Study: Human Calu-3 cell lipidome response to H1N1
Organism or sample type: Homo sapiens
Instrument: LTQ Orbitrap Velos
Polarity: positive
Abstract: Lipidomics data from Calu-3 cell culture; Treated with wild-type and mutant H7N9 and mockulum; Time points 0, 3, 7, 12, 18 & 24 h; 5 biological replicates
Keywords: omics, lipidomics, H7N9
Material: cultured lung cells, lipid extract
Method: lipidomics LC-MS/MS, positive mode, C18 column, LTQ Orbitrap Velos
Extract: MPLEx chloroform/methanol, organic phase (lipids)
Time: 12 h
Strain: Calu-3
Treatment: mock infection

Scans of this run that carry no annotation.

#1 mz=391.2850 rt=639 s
148.9538/100.00%
167.1723/5.26%
181.0845/6.46%
204.0190/3.01%
237.1484/5.94%
261.1743/29.69%
265.8755/19.81%
269.0189/4.24%
270.2502/4.84%
277.8749/6.98%
279.1745/86.13%
298.1848/5.87%
299.1647/9.53%
319.3172/24.38%
348.0706/8.96%
349.2233/4.24%
351.2010/11.35%
355.2582/18.43%
360.1042/8.01%
361.3295/3.67%
363.2360/10.30%
365.9341/8.28%
374.4135/25.42%

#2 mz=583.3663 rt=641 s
97.0762/51.27%
337.0880/5.26%
375.1480/7.85%
525.2475/51.27%
543.2548/100.00%
561.2621/25.66%
577.4329/6.60%

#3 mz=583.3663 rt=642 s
351.2198/3.67%
437.3687/6.56%
465.4459/4.28%
478.2802/4.28%
481.1447/3.66%
523.2391/8.06%
525.3329/100.00%
539.0187/6.21%
547.2582/7.09%
548.4515/4.53%
565.2494/21.15%
566.4570/7.39%
571.6563/8.59%
574.9568/4.90%

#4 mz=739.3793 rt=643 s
269.1551/36.75%
343.2936/25.51%
358.1837/12.60%
367.3128/13.09%
389.1827/11.45%
438.4883/44.02%
525.2529/15.26%
526.0454/17.90%
531.2920/25.80%
550.4639/14.61%
555.3439/22.71%
566.3252/15.49%
569.2975/19.60%
579.3151/19.25%
593.6335/16.11%
610.2697/24.18%
617.1691/32.67%
623.4866/27.66%
635.4690/14.35%
640.6414/20.17%
641.6775/100.00%
647.3119/14.89%
651.6511/13.10%
661.3746/16.03%
663.8785/28.47%
668.1454/13.32%
676.4817/16.32%
678.0748/15.76%
679.3375/26.39%
694.7191/59.90%
695.4496/23.19%
702.6151/18.36%
708.9183/37.08%
720.4502/20.97%
721.7484/85.81%
722.7358/43.12%

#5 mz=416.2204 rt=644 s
217.1952/15.13%
222.1004/17.96%
227.1385/27.44%
233.2078/38.30%
305.1070/76.38%
327.1608/22.70%
328.0309/13.12%
328.8076/22.70%
340.2083/10.42%
356.1032/47.82%
357.2733/20.96%
358.2457/9.99%
360.2747/20.93%
361.1275/19.51%
371.4434/31.70%
372.2264/13.22%
373.0332/51.64%
398.3622/48.22%
399.3656/100.00%
400.1016/11.87%
400.9457/29.63%

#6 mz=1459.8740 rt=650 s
443.2331/37.02%
576.6307/6.18%
588.4686/12.76%
612.5248/9.50%
754.2697/29.45%
794.4470/24.99%
828.9464/33.60%
886.3881/35.21%
976.4246/100.00%
1040.6958/39.64%
1073.5165/27.81%
1079.7687/19.87%
1177.6909/61.43%
1199.5557/34.08%
1201.7742/31.93%
1206.5681/13.64%
1283.2264/44.76%
1308.9360/6.24%
1320.8745/65.95%
1328.4761/31.70%
1394.1533/10.93%
1403.1605/34.40%
1429.8894/50.95%
1439.3644/83.10%

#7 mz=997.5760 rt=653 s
106.9227/5.40%
120.9367/4.02%
134.0504/3.49%
186.0728/3.20%
217.0193/3.62%
238.8437/3.87%
287.8978/3.94%
430.9660/4.50%
509.2782/58.45%
510.2818/100.00%
511.2857/55.86%
539.0379/3.51%
642.8828/3.99%
645.5900/4.74%
768.0980/3.84%
878.2892/3.92%
973.5083/4.27%

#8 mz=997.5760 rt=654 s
509.2913/88.87%
510.2923/89.11%
511.3301/100.00%
512.1428/3.86%
547.5642/3.16%
636.8636/4.46%
924.7009/6.18%
940.3179/7.16%
941.5417/49.78%
942.7379/4.68%
950.5922/3.55%
960.6290/4.82%
979.8718/10.24%

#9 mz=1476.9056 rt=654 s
318.1705/10.65%
531.3651/33.16%
790.2162/16.34%
854.4536/35.29%
873.2212/15.78%
930.5245/35.26%
957.6666/18.89%
967.3937/26.00%
1364.1357/40.99%
1390.0657/36.76%
1418.1398/44.89%
1442.5835/46.27%
1446.6770/100.00%
1465.7588/44.49%

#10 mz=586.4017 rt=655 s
487.3816/42.94%
488.2835/3.13%
525.2667/51.37%
526.2499/100.00%
527.2542/17.31%
528.2551/5.09%
530.1475/4.08%
543.1126/4.96%
545.3038/12.25%
547.3941/3.67%
548.2326/3.01%
550.3094/6.30%
568.2999/13.60%
569.4869/49.76%

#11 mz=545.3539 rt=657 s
115.0550/5.91%
146.1018/7.32%
195.2078/6.95%
209.1971/14.20%
317.2490/4.92%
337.9857/6.95%
340.0793/11.82%
361.3869/22.08%
399.2701/21.66%
413.2872/11.18%
431.3849/28.32%
461.2770/15.76%
487.4161/100.00%
489.3756/9.24%
492.3933/8.39%
499.2600/15.97%
501.5500/13.07%
502.3261/11.27%
503.2564/4.38%
509.1738/25.46%
510.4993/14.15%
515.1074/11.26%
523.4252/24.68%
526.4605/4.38%
527.4293/71.78%
529.0046/94.97%
537.4927/19.75%
542.3836/6.68%
543.5316/18.29%

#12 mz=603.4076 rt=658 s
133.0457/4.62%
147.0194/4.79%
171.0662/3.30%
205.0755/3.60%
207.0108/3.32%
211.1349/4.31%
263.2137/6.16%
265.3207/13.52%
287.2167/7.04%
292.0118/4.57%
319.3987/15.64%
335.2621/3.83%
363.7207/9.52%
369.3453/5.60%
377.3034/7.81%
491.4811/5.35%
499.3743/5.41%
501.2010/7.99%
521.1484/3.61%
533.2253/7.78%
543.3672/5.59%
544.2815/3.21%
545.4011/100.00%
546.2540/36.96%
547.3764/29.83%
548.3000/11.69%
559.4960/9.55%
560.4327/37.31%
561.3326/67.85%
562.0817/22.01%
563.1241/13.58%
574.1400/4.33%
585.1551/21.48%
586.5613/16.99%
589.2326/5.73%

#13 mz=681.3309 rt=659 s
195.0660/75.85%
341.0010/42.08%
401.3111/21.75%
447.2093/26.47%
467.4471/34.03%
493.3692/42.39%
587.3127/21.35%
622.2824/100.00%
625.2880/32.25%
632.8054/29.89%
663.5523/37.50%

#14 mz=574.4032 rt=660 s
133.0891/3.50%
209.2550/3.33%
227.1276/3.31%
295.2749/3.43%
319.1074/13.49%
375.1721/100.00%
431.2344/23.43%
432.2225/4.61%
447.0399/3.59%
498.6609/3.36%
517.2087/6.89%
557.1668/8.76%
558.1645/11.13%

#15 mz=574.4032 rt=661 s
184.2075/4.33%
375.3478/6.69%
405.0172/3.88%
413.3691/4.31%
418.9864/7.34%
431.2245/17.00%
451.1978/4.61%
464.2368/3.27%
475.3629/3.20%
487.2965/100.00%
488.1967/7.84%
493.5359/4.37%
511.2694/3.11%
514.2883/9.84%
518.2237/8.68%
530.3622/4.54%
534.4421/5.51%
539.3659/7.20%
542.5319/4.50%
547.1813/9.80%
556.4994/38.26%
557.4526/41.89%

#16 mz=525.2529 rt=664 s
147.1170/3.79%
159.0800/1.19%
163.0147/1.13%
175.0150/1.34%
227.0471/1.53%
239.0470/4.07%
337.0237/29.96%
375.1576/1.51%
376.1635/1.06%
413.0550/17.59%
469.1176/28.10%
525.2506/100.00%

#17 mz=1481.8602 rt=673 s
531.3765/4.03%
867.2148/5.69%
877.7239/6.49%
879.0325/8.14%
908.6362/3.63%
939.6631/6.93%
991.2057/5.83%
993.5312/16.25%
995.6361/100.00%
997.0192/4.61%
1028.5111/3.04%
1114.7444/9.60%
1243.3759/8.01%
1256.1199/6.76%
1395.5590/4.33%
1396.5703/4.96%
1401.6615/5.03%
1422.6860/4.63%
1424.6187/5.37%
1425.9055/30.93%
1426.9332/14.14%
1445.9501/5.56%
1463.5344/14.77%
1464.7120/12.05%
1466.8367/6.00%

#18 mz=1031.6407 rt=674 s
528.2914/3.74%
531.3510/8.78%
691.4982/5.48%
717.2411/4.43%
750.6111/3.15%
787.4652/3.39%
919.4768/9.73%
946.2092/3.80%
952.3975/4.19%
974.5830/38.04%
975.5215/100.00%
976.5964/31.86%
983.6785/5.83%
988.5909/4.39%
1006.9612/5.03%
1013.7206/17.97%
1014.7764/20.02%
1016.4132/4.23%
1017.6698/5.73%

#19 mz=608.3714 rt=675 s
490.1958/4.97%
491.4064/4.43%
507.6135/5.00%
528.2068/4.61%
529.3057/6.76%
535.1058/9.13%
548.2366/100.00%
549.2078/64.93%
550.2745/36.84%
551.2844/67.39%
553.1041/62.76%
554.8868/5.36%
566.2777/7.22%
571.4816/10.65%
590.3372/13.78%
591.2183/7.26%
592.0669/8.84%
593.2086/11.23%

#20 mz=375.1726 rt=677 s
263.0465/46.51%
319.1090/100.00%
375.1716/55.42%

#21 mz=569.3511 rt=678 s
121.0646/5.48%
182.8883/3.49%
337.0270/3.34%
375.1614/7.84%
376.1572/4.75%
393.0865/9.29%
405.3152/8.39%
431.2194/5.76%
432.2237/3.06%
475.1756/5.32%
510.2825/14.20%
511.2852/100.00%
513.2276/8.37%
525.0273/3.09%
531.2371/14.65%

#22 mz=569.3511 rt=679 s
265.2734/5.17%
311.2843/3.26%
325.1019/4.53%
362.2211/3.45%
393.1394/22.41%
397.2746/4.24%
405.3664/5.23%
408.9998/5.38%
449.2051/21.00%
469.3895/3.39%
474.9035/4.33%
481.3049/5.20%
492.2851/5.76%
498.3097/3.70%
509.3693/7.05%
510.3351/11.36%
511.3530/30.65%
513.3071/100.00%
514.2972/13.75%
528.2224/5.24%
551.2960/16.54%
552.2943/18.13%
554.1899/3.86%
557.1281/5.93%
560.4308/26.91%

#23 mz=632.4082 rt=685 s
149.0491/3.17%
176.0432/5.01%
203.1862/3.28%
293.2968/3.53%
294.2736/7.24%
342.2997/4.59%
349.3555/6.34%
476.3942/3.55%
480.1058/3.23%
534.4091/10.04%
544.0486/3.22%
545.3747/4.85%
549.0176/3.31%
560.2382/7.03%
561.2869/3.29%
570.2999/5.18%
572.2075/100.00%
573.4637/5.53%
576.2992/8.53%
589.4492/5.08%
590.9581/8.60%
602.2573/4.22%
614.3746/15.83%
615.5158/15.94%
617.2533/8.40%
623.2905/7.28%

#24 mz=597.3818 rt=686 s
234.0576/29.00%
306.7792/21.09%
313.1600/45.16%
353.2225/13.77%
370.1318/21.79%
395.1589/13.00%
396.2070/48.21%
409.1672/7.83%
541.3830/100.00%
542.2312/31.75%
554.3052/16.82%
567.2601/59.72%
570.2164/59.65%
579.6172/58.28%
584.2282/29.65%

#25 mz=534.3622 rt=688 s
195.0028/6.60%
375.1718/8.15%
376.1755/35.91%
377.1778/42.87%
431.2336/5.39%
432.2375/44.34%
433.2406/100.00%
488.2997/11.30%
489.3030/87.01%
534.3606/39.21%

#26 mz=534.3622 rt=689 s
432.3083/12.29%
433.3491/12.77%
488.4657/17.52%
489.3172/100.00%
516.0767/3.16%

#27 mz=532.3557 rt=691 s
195.0032/4.19%
320.1127/3.84%
375.1721/50.49%
376.1752/100.00%
431.2333/21.19%
432.2374/79.54%
488.3005/30.91%

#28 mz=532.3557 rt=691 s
431.2559/5.63%
432.2155/19.53%
487.4219/13.12%
488.3189/100.00%

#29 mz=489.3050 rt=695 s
319.1102/4.53%
320.1126/19.27%
321.1150/19.30%
375.1765/7.10%
376.1751/62.94%
377.1778/100.00%
433.2408/11.62%

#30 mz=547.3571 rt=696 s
487.2538/100.00%
515.2784/3.79%
529.3550/18.21%
530.4960/8.90%
535.8964/3.48%
